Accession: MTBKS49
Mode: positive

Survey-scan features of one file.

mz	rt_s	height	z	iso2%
186.971	20	2.3e2	-	-
186.971	38	2.4e2	-	-
114.956	39	1.1e2	-	-
432.853	42	1.5e2	-	-
241.996	42	1.2e2	-	-
400.898	43	2.2e2	-	-
114.989	43	1.6e2	-	-
672.820	43	1.2e2	-	-
401.896	43	1.0e2	-	-
312.914	43	2.9e2	1	38
151.034	43	2.3e2	-	-
239.963	43	2.2e2	-	-
400.894	43	2.0e2	-	-
528.856	43	1.5e2	-	-
658.816	43	1.2e2	-	-
644.833	43	1.1e2	-	-
129.038	43	1.1e2	-	-
530.851	43	1.0e2	-	-
198.931	44	1.4e3	-	-
458.847	44	1.0e3	1	25
182.958	44	9.1e2	-	-
125.982	44	7.5e2	-	-
223.984	44	7.3e2	-	-
442.870	44	6.5e2	1	40
328.891	44	6.2e2	1	-
572.827	44	5.5e2	-	-
344.868	44	5.5e2	1	-
112.005	44	4.8e2	-	-
111.010	44	4.7e2	-	-
474.825	44	4.4e2	1	-
588.805	44	4.4e2	1	39
199.939	44	4.1e2	-	-
184.959	44	3.9e2	-	-
183.962	44	3.3e2	-	-
556.850	44	3.1e2	1	62
225.985	44	2.9e2	1	-
398.899	44	2.8e2	-	-
224.988	44	2.8e2	-	-
110.261	44	2.7e2	-	-
128.019	44	2.6e2	-	-
200.970	44	2.6e2	-	-
414.876	44	2.5e2	-	-
574.827	44	2.3e2	-	-
702.787	44	2.3e2	1	56
110.315	44	2.1e2	-	-
216.948	44	1.9e2	-	-
686.809	44	1.7e2	1	79
426.895	44	1.5e2	-	-
399.901	44	1.3e2	-	-
201.971	44	1.3e2	-	-
544.836	44	1.2e2	1	75
243.011	44	1.1e2	-	-
415.871	44	1.1e2	-	-
671.821	44	1.1e2	-	-
214.910	44	1.2e3	-	-
109.999	44	1.1e3	-	-
200.935	44	3.5e2	-	-
416.875	44	2.2e2	-	-
604.786	44	1.7e2	-	-
718.767	44	1.3e2	1	-
202.968	44	1.1e2	-	-
560.831	44	1.1e2	-	-
320.860	46	1.4e3	1	44
336.837	46	1.3e3	-	-
236.903	46	2.4e2	-	-
404.822	47	2.2e2	-	-
578.703	47	2.1e2	-	-
380.760	47	4.3e2	-	-
382.760	47	1.9e2	-	-
490.783	47	1.8e2	-	-
740.670	47	1.6e2	-	-
506.761	47	1.5e2	-	-
746.629	47	1.5e2	-	-
914.553	47	1.5e2	-	-
1000.513	47	1.5e2	-	-
1014.509	47	1.4e2	-	-
1016.504	47	1.3e2	-	-
960.518	47	1.2e2	-	-
1084.474	47	1.2e2	1	-
1168.432	47	1.2e2	-	-
488.785	48	3.6e2	-	-
504.761	48	3.4e2	-	-
632.647	48	3.2e2	-	-
878.573	48	2.8e2	-	-
548.690	48	2.7e2	-	-
420.801	48	2.5e2	-	-
756.644	48	2.1e2	-	-
588.721	48	2.0e2	-	-
784.595	48	2.0e2	-	-
862.592	48	1.8e2	-	-
672.685	48	1.8e2	-	-
970.512	48	1.7e2	-	-
840.598	48	1.6e2	-	-
924.558	48	1.5e2	-	-
908.574	48	1.4e2	-	-
1122.457	48	1.4e2	-	-
1030.506	48	1.4e2	-	-
1036.488	48	1.4e2	-	-
742.668	48	1.3e2	-	-
966.530	48	1.3e2	-	-
